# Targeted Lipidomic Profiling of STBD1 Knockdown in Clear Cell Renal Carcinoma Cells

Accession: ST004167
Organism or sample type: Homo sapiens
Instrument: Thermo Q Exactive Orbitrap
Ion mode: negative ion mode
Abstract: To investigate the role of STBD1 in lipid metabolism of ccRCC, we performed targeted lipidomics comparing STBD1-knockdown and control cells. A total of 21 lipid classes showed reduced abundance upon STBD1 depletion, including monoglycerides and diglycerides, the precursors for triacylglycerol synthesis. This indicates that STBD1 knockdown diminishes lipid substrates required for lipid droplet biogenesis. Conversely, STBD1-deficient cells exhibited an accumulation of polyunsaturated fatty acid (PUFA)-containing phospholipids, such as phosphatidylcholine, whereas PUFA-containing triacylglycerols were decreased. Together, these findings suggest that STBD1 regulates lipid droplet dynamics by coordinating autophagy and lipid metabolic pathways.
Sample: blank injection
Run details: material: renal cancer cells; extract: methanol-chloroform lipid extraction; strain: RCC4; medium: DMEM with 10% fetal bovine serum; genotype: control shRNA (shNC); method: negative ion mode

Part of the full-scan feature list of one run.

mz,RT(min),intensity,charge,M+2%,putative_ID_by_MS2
702.5231,13.02,2.3e5,1,-,
588.8984,13.02,1.9e5,-,-,
826.6334,13.02,1.9e5,1,-,PE 42:2; C47H90NO8P [M-H]-
666.6045,13.05,2.7e6,1,14,
656.5757,13.05,1.5e6,1,36,
992.6634,13.05,5.8e5,1,21,
780.5817,13.05,5.4e5,1,25,
810.6829,13.05,3.5e5,1,-,
378.9185,13.05,2.1e5,-,-,
700.5249,13.05,1.8e5,1,-,
734.5922,13.05,1.5e5,1,-,
982.6337,13.05,1.4e5,1,59,
446.9063,13.05,1.4e5,-,-,
310.9311,13.05,1.3e5,-,-,
656.8859,13.05,1.2e5,1,-,
856.6885,13.07,1.1e7,1,17,C49H94NO10-
846.6596,13.07,4.0e6,1,40,
924.6761,13.07,2.2e6,1,17,
873.6789,13.07,1.2e6,1,15,
970.6657,13.07,8.0e5,1,25,
384.9355,13.07,4.2e5,1,-,
248.9605,13.07,4.0e5,-,-,
890.6090,13.07,3.1e5,1,77,
520.9107,13.07,3.1e5,1,-,
914.6474,13.07,3.0e5,1,46,
1060.6506,13.07,1.5e5,1,-,
514.8938,13.07,1.3e5,-,-,
800.6180,13.10,3.0e5,1,15,PE 40:1; C45H88NO8P [M-H]-
692.6206,13.18,9.1e5,1,13,C43H82NO5-
682.5918,13.18,8.7e5,-,-,
806.5981,13.18,2.3e5,1,-,
728.5393,13.18,1.2e5,-,-,
726.5413,13.18,1.2e5,-,-,
694.6361,13.35,1.2e6,1,12,C43H84NO5-
684.6075,13.35,9.9e5,1,36,
711.6265,13.35,4.0e5,1,11,
808.6138,13.35,3.6e5,1,22,
728.5579,13.35,1.5e5,1,107,
858.7048,13.40,2.1e6,1,16,
848.6759,13.40,1.0e6,1,42,
668.6205,13.40,6.1e5,1,-,C41H82NO5-
658.5918,13.40,5.0e5,1,25,
926.6923,13.40,4.2e5,1,17,
875.6948,13.40,2.8e5,1,13,
782.5980,13.40,2.0e5,1,-,
972.6818,13.40,1.7e5,1,-,
994.6803,13.40,1.1e5,1,-,
696.6080,13.48,1.1e5,-,-,
706.6368,13.48,1.1e5,1,-,
680.6208,13.56,3.6e5,1,10,
670.5923,13.56,3.2e5,1,32,
697.6111,13.56,1.5e5,1,-,
870.7052,13.56,1.3e5,1,22,
713.5760,13.75,1.2e5,1,-,
710.6232,13.97,2.9e5,-,-,
720.6525,13.97,2.8e5,1,13,C45H86NO5-
874.6916,14.03,1.7e5,1,38,
694.6357,14.05,8.6e6,1,12,C43H84NO5-
684.6069,14.05,5.6e6,1,34,
711.6262,14.05,1.8e6,1,12,
808.6135,14.05,1.2e6,1,19,
728.5567,14.05,6.2e5,1,109,
884.7200,14.05,3.5e5,1,18,
762.6233,14.05,3.3e5,1,-,
648.6303,14.05,1.7e5,1,-,
793.5525,14.05,1.6e5,1,-,
783.5241,14.05,1.4e5,1,41,
828.6494,14.08,6.3e5,1,17,PE 42:1; C47H92NO8P [M-H]-
896.6370,14.08,1.8e5,1,14,
578.8695,14.08,1.5e5,-,-,
696.6517,14.41,1.3e6,1,12,C43H86NO5-
686.6230,14.41,1.1e6,1,32,
713.6419,14.41,4.5e5,1,15,
810.6294,14.41,3.9e5,1,20,
730.5727,14.41,1.6e5,1,109,
708.6522,14.55,1.2e5,1,-,
698.6234,14.55,1.2e5,1,-,
712.6387,14.93,3.0e5,1,35,
722.6677,14.93,2.9e5,1,-,
1425.9809,15.55,1.4e5,1,48,
1427.9969,15.84,2.1e5,1,39,
1454.0124,15.87,2.0e5,1,41,
1403.9956,16.08,1.3e5,1,31,
1456.0274,16.11,1.6e5,1,36,
293.1762,16.30,4.8e5,-,-,C17H25O4-
311.2020,16.77,2.1e5,-,-,
325.2176,16.77,1.7e5,-,-,C22H29O2-
316.9480,16.80,6.0e5,1,-,
248.9606,16.80,4.5e5,1,-,
452.9231,16.80,4.3e5,1,3,
306.9194,16.80,2.3e5,-,-,
378.9186,16.80,1.4e5,-,-,
238.9315,16.80,1.3e5,-,-,
494.1062,18.78,1.5e5,-,-,
492.1093,18.86,1.7e5,-,-,
221.8885,20.18,1.2e5,-,-,
296.8905,20.21,1.2e5,-,-,
207.8364,20.23,2.1e5,-,-,
219.8915,20.23,1.1e5,-,-,
205.8393,20.26,2.0e5,-,-,
